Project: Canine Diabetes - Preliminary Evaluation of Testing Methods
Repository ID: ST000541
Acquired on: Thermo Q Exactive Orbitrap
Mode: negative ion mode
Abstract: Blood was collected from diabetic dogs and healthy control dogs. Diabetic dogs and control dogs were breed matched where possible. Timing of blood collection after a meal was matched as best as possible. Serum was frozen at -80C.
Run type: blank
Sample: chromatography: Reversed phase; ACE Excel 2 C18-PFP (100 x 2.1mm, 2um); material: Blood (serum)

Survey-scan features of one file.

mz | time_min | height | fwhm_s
118.016 | 0.05 | 1.1e7 | 1
136.027 | 0.05 | 3.1e6 | 1
117.021 | 0.05 | 2.6e6 | 1
116.026 | 0.05 | 1.7e6 | 1
108.032 | 0.05 | 1.5e6 | 1
112.015 | 0.05 | 1.4e6 | 1
142.016 | 0.05 | 1.2e6 | 1
131.036 | 0.05 | 1.2e6 | 1
135.043 | 0.05 | 1.1e6 | 1
150.042 | 0.05 | 8.2e5 | 1
132.032 | 0.05 | 7.5e5 | 1
130.041 | 0.05 | 6.4e5 | 1
120.020 | 0.05 | 4.9e5 | 1
108.020 | 0.05 | 4.1e5 | 1
123.031 | 0.05 | 3.8e5 | 1
93.020 | 0.05 | 1.6e6 | 1
107.036 | 0.05 | 1.2e6 | 1
120.032 | 0.05 | 7.8e5 | 1
163.908 | 0.05 | 7.0e5 | 1
165.906 | 0.05 | 4.9e5 | 1
121.016 | 0.05 | 4.7e5 | 1
145.052 | 0.05 | 4.5e5 | 1
119.036 | 0.05 | 4.3e5 | 1
110.036 | 0.05 | 3.8e5 | 1
90.009 | 0.05 | 3.7e5 | 1
159.043 | 0.05 | 3.7e5 | 1
144.032 | 0.05 | 3.1e5 | 1
112.986 | 0.06 | 1.4e7 | 1
106.041 | 0.06 | 4.9e6 | 1
802.561 | 0.06 | 1.2e6 | 1
248.961 | 0.06 | 1.0e6 | 1
854.592 | 0.06 | 5.8e5 | 1
109.041 | 0.06 | 5.5e5 | 1
165.041 | 0.06 | 4.3e5 | 1
828.576 | 0.06 | 4.1e5 | 1
82.954 | 0.06 | 3.8e5 | 1
116.929 | 0.06 | 1.1e7 | 1
144.924 | 0.06 | 2.6e6 | 1
100.933 | 0.06 | 2.1e6 | 1
173.926 | 0.06 | 1.5e6 | 1
129.936 | 0.06 | 1.3e6 | 1
180.973 | 0.06 | 1.3e6 | 1
184.916 | 0.06 | 7.6e5 | 1
115.921 | 0.06 | 5.7e5 | 1
192.929 | 0.06 | 5.6e5 | 1
114.934 | 0.06 | 5.4e5 | 1
146.923 | 0.06 | 5.1e5 | 1
123.902 | 0.06 | 3.1e5 | 1
190.928 | 0.07 | 3.6e6 | 1
146.939 | 0.07 | 2.2e6 | 1
187.929 | 0.07 | 1.1e6 | 1
134.866 | 0.07 | 7.1e5 | 1
132.868 | 0.07 | 7.0e5 | 1
258.916 | 0.07 | 6.9e5 | 1
143.939 | 0.07 | 5.5e5 | 1
178.978 | 0.07 | 4.1e5 | 1
122.036 | 0.07 | 5.7e5 | 1
125.036 | 0.07 | 3.9e5 | 1
107.025 | 0.07 | 3.6e5 | 1
83.025 | 0.07 | 1.4e6 | 2
130.015 | 0.07 | 4.5e5 | 5
88.004 | 0.08 | 1.4e6 | 3
232.903 | 0.08 | 3.7e5 | 32
188.913 | 0.08 | 3.5e5 | 32
103.003 | 0.08 | 3.2e5 | 8
92.025 | 0.13 | 4.3e5 | 8
85.004 | 0.14 | 1.1e6 | 34
100.004 | 0.15 | 1.2e6 | 32
72.993 | 0.15 | 5.2e5 | 32
96.969 | 0.29 | 4.0e5 | 33
220.939 | 0.40 | 1.1e6 | 33
89.991 | 0.46 | 9.4e5 | 33
88.988 | 0.50 | 4.2e7 | 33
90.992 | 0.50 | 3.6e5 | 33
116.983 | 0.52 | 4.2e6 | 32
118.999 | 0.54 | 5.8e5 | 33
160.842 | 0.56 | 6.0e5 | 5
197.808 | 0.57 | 3.2e5 | 3
202.941 | 0.58 | 2.2e6 | 5
176.962 | 0.58 | 7.3e5 | 5
206.973 | 0.59 | 7.4e5 | 6
178.978 | 0.60 | 2.2e6 | 6
256.955 | 0.60 | 3.2e5 | 4
306.925 | 0.60 | 2.2e6 | 3
218.946 | 0.60 | 1.3e6 | 3
170.833 | 0.60 | 1.2e6 | 2
262.936 | 0.60 | 1.1e6 | 3
146.961 | 0.60 | 8.0e5 | 3
168.836 | 0.60 | 7.9e5 | 2
172.940 | 0.60 | 6.1e5 | 3
164.927 | 0.60 | 4.9e5 | 3
304.914 | 0.60 | 4.3e5 | 2
216.930 | 0.60 | 3.2e5 | 3
174.956 | 0.61 | 5.3e6 | 3
158.979 | 0.61 | 5.3e5 | 3
418.903 | 0.61 | 4.0e5 | 3
91.003 | 0.62 | 5.2e6 | 37
242.943 | 0.62 | 1.4e6 | 2
240.928 | 0.62 | 6.3e5 | 2
228.960 | 0.62 | 6.3e5 | 5
150.983 | 0.62 | 5.6e5 | 6
200.965 | 0.62 | 6.9e6 | 2
110.970 | 0.62 | 2.7e6 | 1
312.943 | 0.62 | 1.7e6 | 1
310.931 | 0.62 | 7.3e5 | 1
84.990 | 0.62 | 5.8e5 | 3
308.915 | 0.62 | 4.8e5 | 1
376.903 | 0.62 | 3.1e5 | 1
156.975 | 0.62 | 4.0e6 | 3
424.920 | 0.62 | 9.7e5 | 2
290.935 | 0.62 | 7.8e5 | 3
224.963 | 0.62 | 7.7e5 | 3
378.918 | 0.62 | 7.1e5 | 2
446.904 | 0.62 | 6.6e5 | 2
268.953 | 0.62 | 5.0e5 | 2
246.945 | 0.63 | 2.5e6 | 3
536.897 | 0.63 | 5.0e5 | 2
380.904 | 0.63 | 5.0e5 | 2
334.924 | 0.63 | 4.6e5 | 2
114.936 | 0.63 | 3.6e5 | 1
514.894 | 0.63 | 3.6e5 | 2
516.878 | 0.63 | 3.2e5 | 2
314.932 | 0.63 | 2.5e6 | 3
382.920 | 0.63 | 9.7e5 | 2
648.875 | 0.63 | 5.4e5 | 2
358.922 | 0.63 | 5.1e5 | 2
448.891 | 0.63 | 3.8e5 | 2
450.907 | 0.64 | 8.7e5 | 2
791.851 | 0.64 | 3.3e5 | 2
584.866 | 0.64 | 3.2e5 | 2
586.882 | 0.64 | 7.9e5 | 2
757.858 | 0.64 | 3.3e5 | 2
894.841 | 0.65 | 8.8e5 | 1
518.894 | 0.65 | 8.3e5 | 2
654.869 | 0.65 | 6.7e5 | 2
962.828 | 0.65 | 6.5e5 | 1
722.857 | 0.65 | 6.0e5 | 2
827.355 | 0.65 | 4.3e5 | 2
858.832 | 0.65 | 4.1e5 | 2
861.350 | 0.65 | 3.8e5 | 1
926.821 | 0.65 | 3.3e5 | 2
689.871 | 0.65 | 3.1e5 | 2
520.910 | 0.65 | 9.3e6 | 2
588.898 | 0.65 | 7.3e6 | 2
656.885 | 0.65 | 4.9e6 | 2
724.873 | 0.65 | 4.1e6 | 2
792.860 | 0.65 | 3.2e6 | 2
860.848 | 0.65 | 2.3e6 | 2
928.835 | 0.65 | 1.6e6 | 2
758.866 | 0.65 | 1.6e6 | 2
826.854 | 0.65 | 1.4e6 | 2
690.879 | 0.65 | 1.2e6 | 2
790.845 | 0.65 | 5.1e5 | 2
996.822 | 0.65 | 4.9e5 | 1
759.367 | 0.65 | 4.5e5 | 2
793.362 | 0.65 | 4.2e5 | 1
725.374 | 0.65 | 3.4e5 | 2
895.343 | 0.65 | 3.1e5 | 1
248.960 | 0.65 | 2.9e7 | 2
316.948 | 0.65 | 2.4e7 | 2
384.935 | 0.65 | 1.5e7 | 2
180.973 | 0.65 | 1.5e7 | 2
452.923 | 0.65 | 1.3e7 | 2
112.986 | 0.66 | 7.7e7 | 3
714.844 | 0.66 | 1.1e6 | 1
787.846 | 0.66 | 5.7e5 | 1
719.858 | 0.66 | 5.3e5 | 1
753.852 | 0.66 | 5.1e5 | 1
855.833 | 0.66 | 4.4e5 | 1
685.864 | 0.66 | 4.1e5 | 1
821.838 | 0.66 | 3.8e5 | 1
923.821 | 0.66 | 3.5e5 | 1
889.826 | 0.66 | 3.2e5 | 1
374.907 | 0.66 | 5.7e6 | 1
442.894 | 0.66 | 4.6e6 | 1
510.882 | 0.66 | 3.4e6 | 1
578.869 | 0.66 | 2.5e6 | 1
646.856 | 0.66 | 1.7e6 | 1
512.879 | 0.66 | 1.2e6 | 1
580.866 | 0.66 | 9.7e5 | 1
782.831 | 0.66 | 7.9e5 | 1
304.903 | 0.66 | 4.1e5 | 1
716.843 | 0.66 | 4.0e5 | 1
236.916 | 0.66 | 3.5e5 | 1
238.932 | 0.66 | 1.1e7 | 1
306.919 | 0.66 | 9.8e6 | 1
364.878 | 0.66 | 4.0e6 | 1
432.865 | 0.66 | 2.5e6 | 1
500.853 | 0.66 | 1.9e6 | 1
172.941 | 0.66 | 1.7e6 | 1
434.862 | 0.66 | 1.6e6 | 1
490.824 | 0.66 | 1.4e6 | 1
492.821 | 0.66 | 1.3e6 | 1
502.850 | 0.66 | 1.3e6 | 1
560.808 | 0.66 | 1.1e6 | 1
618.767 | 0.66 | 8.1e5 | 1
146.947 | 0.66 | 4.7e5 | 1
494.818 | 0.66 | 4.4e5 | 1
368.871 | 0.66 | 3.8e5 | 1
296.890 | 0.67 | 8.2e6 | 1
170.944 | 0.67 | 4.7e6 | 1
354.849 | 0.67 | 3.0e6 | 1
424.834 | 0.67 | 1.7e6 | 1
422.837 | 0.67 | 1.6e6 | 1
482.792 | 0.67 | 1.5e6 | 1
480.795 | 0.67 | 1.2e6 | 1
540.751 | 0.67 | 1.1e6 | 1
550.780 | 0.67 | 1.1e6 | 1
608.738 | 0.67 | 9.9e5 | 1
548.783 | 0.67 | 7.3e5 | 1
300.884 | 0.67 | 7.2e5 | 1
542.748 | 0.67 | 6.7e5 | 1
538.755 | 0.67 | 6.4e5 | 1
484.789 | 0.67 | 6.2e5 | 1
426.830 | 0.67 | 5.6e5 | 1
552.777 | 0.67 | 5.6e5 | 1
606.742 | 0.67 | 5.5e5 | 1
676.726 | 0.67 | 5.3e5 | 1
610.735 | 0.67 | 5.1e5 | 1
102.957 | 0.67 | 3.1e7 | 2
286.861 | 0.67 | 9.5e6 | 2
228.903 | 0.67 | 7.7e6 | 1
356.846 | 0.67 | 2.9e6 | 1
290.855 | 0.67 | 2.9e6 | 2
414.805 | 0.67 | 1.8e6 | 1
472.763 | 0.67 | 1.7e6 | 1
412.808 | 0.67 | 1.4e6 | 1
588.681 | 0.67 | 1.2e6 | 2
530.722 | 0.67 | 1.2e6 | 1
598.710 | 0.67 | 1.1e6 | 1
474.761 | 0.67 | 1.1e6 | 1
470.766 | 0.67 | 1.0e6 | 1
532.719 | 0.67 | 1.0e6 | 1
358.843 | 0.67 | 9.9e5 | 1
416.802 | 0.67 | 8.7e5 | 1
232.897 | 0.67 | 8.6e5 | 1
600.706 | 0.67 | 8.5e5 | 1
658.666 | 0.67 | 6.1e5 | 1
656.669 | 0.67 | 5.8e5 | 1
528.726 | 0.67 | 5.3e5 | 1
586.687 | 0.67 | 4.7e5 | 1
596.714 | 0.67 | 4.6e5 | 1
476.758 | 0.67 | 4.1e5 | 1
534.715 | 0.67 | 3.6e5 | 2
602.701 | 0.67 | 3.6e5 | 1
292.852 | 0.67 | 3.1e5 | 2
160.915 | 0.67 | 4.1e6 | 3
346.817 | 0.67 | 3.6e6 | 2
344.820 | 0.67 | 2.9e6 | 2
178.978 | 0.67 | 2.4e6 | 1
348.814 | 0.67 | 1.7e6 | 2
206.973 | 0.67 | 8.1e5 | 1
648.637 | 0.67 | 7.2e5 | 1
592.674 | 0.67 | 6.1e5 | 1
164.909 | 0.67 | 5.6e5 | 3
646.641 | 0.67 | 5.5e5 | 1
576.656 | 0.67 | 4.8e5 | 2
350.811 | 0.67 | 4.1e5 | 2
706.595 | 0.67 | 3.9e5 | 2
150.983 | 0.67 | 3.9e5 | 1
152.979 | 0.67 | 3.9e5 | 1
162.912 | 0.68 | 2.8e6 | 3
462.735 | 0.68 | 2.1e6 | 2
464.732 | 0.68 | 1.6e6 | 2
578.652 | 0.68 | 1.5e6 | 2
520.693 | 0.68 | 1.3e6 | 2
402.779 | 0.68 | 1.2e6 | 2
406.773 | 0.68 | 1.2e6 | 2
460.738 | 0.68 | 1.1e6 | 2
638.608 | 0.68 | 8.5e5 | 2
466.729 | 0.68 | 7.4e5 | 2
696.567 | 0.68 | 5.1e5 | 2
518.699 | 0.68 | 4.7e5 | 2
408.770 | 0.68 | 4.5e5 | 2
810.482 | 0.68 | 3.3e5 | 2
824.510 | 0.68 | 3.2e5 | 1
822.513 | 0.68 | 3.1e5 | 2
218.874 | 0.68 | 8.4e6 | 3
282.824 | 0.68 | 1.9e6 | 2
404.776 | 0.68 | 1.8e6 | 2
580.649 | 0.68 | 1.7e6 | 2
524.687 | 0.68 | 6.5e5 | 2
814.481 | 0.68 | 6.4e5 | 2
566.627 | 0.68 | 6.2e5 | 2
812.486 | 0.68 | 5.7e5 | 2
698.563 | 0.68 | 5.5e5 | 2
636.613 | 0.68 | 5.4e5 | 2
664.569 | 0.68 | 3.7e5 | 2
668.586 | 0.68 | 3.4e5 | 2
694.571 | 0.68 | 3.3e5 | 2
627.584 | 0.68 | 3.1e5 | 2
278.830 | 0.68 | 1.7e7 | 2
276.833 | 0.68 | 1.3e7 | 2
222.868 | 0.68 | 2.7e6 | 2
394.747 | 0.68 | 2.4e6 | 3
398.741 | 0.68 | 9.0e5 | 3
640.604 | 0.68 | 6.0e5 | 2
603.617 | 0.68 | 3.8e5 | 2
604.615 | 0.68 | 3.7e5 | 2
584.640 | 0.68 | 3.5e5 | 2
692.548 | 0.68 | 3.5e5 | 2
575.635 | 0.68 | 3.4e5 | 2
336.788 | 0.69 | 5.9e6 | 2
334.791 | 0.69 | 4.0e6 | 2
338.785 | 0.69 | 3.8e6 | 2
454.703 | 0.69 | 3.1e6 | 3
570.620 | 0.69 | 2.8e6 | 2
396.744 | 0.69 | 2.0e6 | 3
450.709 | 0.69 | 1.5e6 | 3
340.782 | 0.69 | 1.2e6 | 2
630.575 | 0.69 | 9.0e5 | 2
574.611 | 0.69 | 8.7e5 | 2
659.554 | 0.69 | 6.3e5 | 2
508.671 | 0.69 | 5.5e5 | 2
690.532 | 0.69 | 4.6e5 | 2
632.572 | 0.69 | 4.5e5 | 2
605.612 | 0.69 | 4.0e5 | 2
651.544 | 0.69 | 3.8e5 | 2
639.606 | 0.69 | 3.2e5 | 2
634.591 | 0.69 | 3.1e5 | 2
512.661 | 0.69 | 2.2e6 | 2
568.623 | 0.69 | 2.0e6 | 2
510.665 | 0.69 | 2.0e6 | 2
456.700 | 0.69 | 1.7e6 | 3
804.453 | 0.69 | 1.3e6 | 2
802.458 | 0.69 | 1.0e6 | 2
686.538 | 0.69 | 8.8e5 | 2
652.545 | 0.69 | 6.1e5 | 2
658.557 | 0.69 | 6.1e5 | 2
629.578 | 0.69 | 6.0e5 | 2
599.600 | 0.69 | 5.3e5 | 2
808.444 | 0.69 | 5.1e5 | 2
662.574 | 0.69 | 4.6e5 | 2
633.594 | 0.69 | 4.6e5 | 2
746.493 | 0.69 | 4.4e5 | 2
684.540 | 0.69 | 4.0e5 | 2
801.435 | 0.69 | 3.2e5 | 2
693.548 | 0.69 | 3.1e5 | 2
657.559 | 0.69 | 5.7e5 | 2
656.559 | 0.69 | 3.6e5 | 2
745.494 | 0.69 | 3.4e5 | 2
691.552 | 0.69 | 3.3e5 | 2
661.573 | 0.69 | 3.3e5 | 2
654.540 | 0.70 | 5.6e5 | 2
663.571 | 0.70 | 4.8e5 | 2
682.518 | 0.70 | 4.5e5 | 2
600.598 | 0.70 | 4.5e5 | 2
598.603 | 0.70 | 4.4e5 | 2
392.750 | 0.70 | 1.4e6 | 3
514.657 | 0.70 | 1.2e6 | 2
458.697 | 0.70 | 5.5e5 | 3
516.653 | 0.70 | 4.2e5 | 2
744.495 | 0.70 | 4.0e5 | 2
569.623 | 0.70 | 3.5e5 | 2
601.594 | 0.70 | 3.4e5 | 2
452.706 | 0.70 | 3.1e6 | 3
628.579 | 0.70 | 1.2e6 | 2
653.543 | 0.70 | 6.6e5 | 2
626.585 | 0.70 | 6.1e5 | 2
623.566 | 0.70 | 5.4e5 | 2
625.561 | 0.70 | 5.0e5 | 2
507.648 | 0.70 | 4.8e5 | 2
681.523 | 0.70 | 4.4e5 | 2
655.538 | 0.70 | 4.0e5 | 2
742.479 | 0.70 | 4.0e5 | 2
741.478 | 0.70 | 3.8e5 | 2
740.479 | 0.70 | 3.3e5 | 2
685.519 | 0.70 | 3.2e5 | 1
595.584 | 0.70 | 6.1e5 | 2
594.585 | 0.70 | 5.6e5 | 2
565.607 | 0.70 | 5.1e5 | 2
683.519 | 0.70 | 4.8e5 | 2
799.436 | 0.70 | 3.2e5 | 2
769.455 | 0.70 | 3.1e5 | 1
92.928 | 0.71 | 6.6e7 | 4
96.922 | 0.71 | 7.4e6 | 4
790.429 | 0.71 | 1.3e6 | 1
617.551 | 0.71 | 1.1e6 | 1
765.444 | 0.71 | 8.0e5 | 1
912.338 | 0.71 | 7.7e5 | 1
823.402 | 0.71 | 7.3e5 | 1
705.487 | 0.71 | 6.4e5 | 1
968.299 | 0.71 | 4.9e5 | 1
596.581 | 0.71 | 4.3e5 | 3
821.405 | 0.71 | 3.8e5 | 1
908.343 | 0.71 | 3.6e5 | 1
531.612 | 0.71 | 3.4e5 | 1
733.469 | 0.71 | 3.2e5 | 1
94.925 | 0.71 | 4.3e7 | 4
268.801 | 0.71 | 3.8e7 | 3
270.798 | 0.71 | 2.5e7 | 3
266.804 | 0.71 | 2.4e7 | 3
210.842 | 0.71 | 1.6e7 | 3
326.759 | 0.71 | 1.2e7 | 2
208.845 | 0.71 | 1.2e7 | 3
328.757 | 0.71 | 9.7e6 | 2
212.839 | 0.71 | 8.1e6 | 3
272.795 | 0.71 | 7.8e6 | 3
560.591 | 0.71 | 7.6e6 | 1
444.674 | 0.71 | 6.9e6 | 1
